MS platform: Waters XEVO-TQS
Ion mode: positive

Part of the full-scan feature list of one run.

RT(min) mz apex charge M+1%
7.78 150.125 1.9e7 - -
7.78 622.106 1.9e7 - -
7.78 150.189 1.7e7 - -
7.80 578.068 2.0e7 - -
7.80 118.177 1.9e7 - -
7.80 117.857 1.7e7 - -
7.80 117.921 1.7e7 - -
7.80 118.305 1.7e7 - -
7.83 750.634 1.7e7 - -
7.85 253.197 2.5e7 - -
7.85 666.144 1.7e7 - -
7.87 250.957 3.7e7 - -
7.87 534.221 2.0e7 - -
7.88 252.621 3.0e7 - -
7.88 578.324 1.9e7 - -
7.88 118.241 1.7e7 - -
7.94 162.225 1.9e7 - -
7.97 324.961 1.7e7 - -
7.99 118.113 1.9e7 - -
7.99 117.985 1.8e7 - -
8.01 252.877 3.5e7 - -
8.01 253.133 2.9e7 - -
8.01 235.784 1.8e7 - -
8.04 178.934 3.2e7 - -
8.04 179.318 2.2e7 - -
8.06 235.976 1.8e7 - -
8.10 534.157 2.0e7 - -
8.10 621.978 1.8e7 - -
8.15 162.161 2.0e7 - -
8.17 251.021 3.8e7 - -
8.17 233.864 2.0e7 - -
8.17 162.097 2.0e7 - -
8.17 233.672 1.9e7 - -
8.17 233.928 1.9e7 - -
8.17 534.413 1.7e7 - -
8.18 534.029 2.2e7 - -
8.18 235.848 1.9e7 - -
8.18 622.426 1.7e7 - -
8.20 666.016 1.6e7 - -
8.27 578.196 2.2e7 - -
8.27 324.513 1.8e7 - -
8.27 578.452 1.7e7 - -
8.29 233.736 2.0e7 - -
8.29 490.309 1.8e7 - -
8.29 489.925 1.6e7 - -
8.31 235.912 1.8e7 - -
8.33 234.056 2.0e7 - -
8.33 534.349 1.9e7 - -
8.36 666.208 1.7e7 - -
8.36 666.272 1.7e7 - -
8.38 236.104 1.7e7 - -
8.41 533.837 1.7e7 - -
8.43 233.992 1.9e7 - -
8.48 622.234 1.8e7 - -
8.48 490.053 1.7e7 - -
8.50 533.965 2.1e7 - -
8.52 621.914 1.7e7 - -
8.54 490.117 1.9e7 - -
8.54 117.857 1.6e7 - -
8.55 577.940 1.9e7 - -
8.55 181.047 1.7e7 - -
8.57 578.260 2.0e7 - -
8.57 577.812 1.8e7 - -
8.61 150.253 1.8e7 - -
8.61 236.040 1.8e7 - -
8.71 161.969 2.1e7 - -
8.71 161.649 1.6e7 - -
8.77 578.132 2.1e7 - -
8.77 533.901 1.9e7 - -
8.77 490.181 1.9e7 - -
8.78 179.062 3.5e7 - -
8.78 179.190 3.4e7 - -
8.78 178.998 3.2e7 - -
8.78 179.254 2.9e7 - -
8.78 534.093 2.0e7 - -
8.78 577.876 1.9e7 - -
8.78 180.983 1.8e7 - -
8.80 578.004 1.9e7 - -
8.80 178.550 1.8e7 - -
8.80 180.791 1.7e7 - -
8.82 179.126 3.4e7 - -
8.82 178.870 3.1e7 - -
8.82 178.806 3.0e7 - -
8.82 178.678 2.7e7 - -
8.82 178.614 2.3e7 - -
8.82 666.336 1.6e7 - -
8.82 181.175 1.6e7 - -
8.85 622.170 1.9e7 - -
8.85 622.362 1.7e7 - -
8.93 178.742 2.8e7 - -
8.93 161.713 1.7e7 - -
8.94 181.111 1.7e7 - -
9.00 622.042 1.8e7 - -
9.03 534.285 2.1e7 - -
9.03 235.720 1.8e7 - -
9.05 489.989 1.7e7 - -
9.07 490.245 1.8e7 - -
9.10 324.833 1.9e7 - -
9.12 233.800 1.9e7 - -
9.14 251.085 3.7e7 - -
9.14 250.573 3.1e7 - -
9.14 252.557 2.8e7 - -
9.14 324.769 1.8e7 - -
9.14 233.608 1.7e7 - -
9.15 250.829 3.7e7 - -
9.15 252.941 3.3e7 - -
9.15 324.449 1.8e7 - -
9.17 324.641 1.8e7 - -
9.19 341.669 2.7e7 - -
9.19 341.349 2.2e7 - -
9.19 610.905 2.1e7 - -
9.19 324.897 2.0e7 - -
9.19 609.433 1.8e7 - -
9.19 343.782 1.7e7 - -
9.19 611.353 1.6e7 - -
9.21 339.813 2.4e7 - -
9.21 610.841 2.4e7 - -
9.21 609.497 2.3e7 - -
9.21 610.585 2.1e7 - -
9.21 611.865 1.8e7 - -
9.21 324.705 1.8e7 - -
9.21 324.577 1.7e7 - -
9.23 341.861 3.1e7 - -
9.23 251.213 2.5e7 - -
9.23 611.161 1.9e7 - -
9.23 611.225 1.8e7 - -
9.23 611.993 1.8e7 - -
9.23 612.057 1.7e7 - -
9.23 611.801 1.7e7 - -
9.24 684.195 1.3e8 - -
9.24 250.765 3.7e7 - -
9.24 341.797 3.4e7 - -
9.24 252.813 3.3e7 - -
9.24 253.005 3.3e7 - -
9.24 251.149 3.1e7 - -
9.24 341.413 2.5e7 - -
9.24 687.395 2.4e7 - -
9.24 339.877 2.3e7 - -
9.24 339.685 2.3e7 - -
9.24 339.749 2.2e7 - -
9.24 339.557 2.0e7 - -
9.24 340.005 1.9e7 - -
9.26 684.066 1.3e8 - -
9.26 684.002 1.3e8 - -
9.26 683.682 1.3e8 - -
9.26 684.258 1.3e8 - -
9.26 684.322 1.2e8 - -
9.26 684.387 1.1e8 - -
9.26 685.027 1.1e8 - -
9.26 684.579 1.0e8 - -
9.26 685.091 1.0e8 - -
9.26 685.219 9.2e7 - -
9.26 685.347 8.5e7 - -
9.26 686.051 8.2e7 - -
9.26 686.179 7.7e7 - -
9.26 686.371 5.5e7 - -
9.26 250.637 3.4e7 - -
9.26 341.605 2.8e7 - -
9.26 341.925 2.8e7 - -
9.26 341.477 2.5e7 - -
9.26 342.053 2.4e7 - -
9.26 687.459 2.3e7 - -
9.26 687.523 2.2e7 - -
9.26 339.941 2.2e7 - -
9.26 342.117 2.1e7 - -
9.26 339.493 2.1e7 - -
9.26 339.429 1.8e7 - -
9.26 343.846 1.8e7 - -
9.26 388.400 1.7e7 - -
9.28 758.059 1.3e8 - -
9.28 757.867 1.3e8 - -
9.28 683.938 1.3e8 - -
9.28 683.810 1.3e8 - -
9.28 683.874 1.3e8 - -
9.28 683.746 1.3e8 - -
9.28 683.618 1.3e8 - -
9.28 683.554 1.2e8 - -
9.28 684.963 1.1e8 - -
9.28 684.835 1.1e8 - -
9.28 683.490 1.1e8 - -
9.28 684.899 1.1e8 - -
9.28 684.450 1.1e8 - -
9.28 684.514 1.1e8 - -
9.28 684.771 1.1e8 - -
9.28 684.643 1.0e8 - -
9.28 684.706 1.0e8 - -
9.28 685.795 9.2e7 - -
9.28 685.155 9.1e7 - -
9.28 685.859 8.8e7 - -
9.28 685.603 8.6e7 - -
9.28 685.475 8.5e7 - -
9.28 685.987 8.5e7 - -
9.28 685.411 8.5e7 - -
9.28 685.731 8.4e7 - -
9.28 685.923 8.3e7 - -
9.28 685.539 8.3e7 - -
9.28 686.115 8.3e7 - -
9.28 685.283 8.2e7 - -
9.28 683.426 8.0e7 - -
9.28 685.667 8.0e7 - -
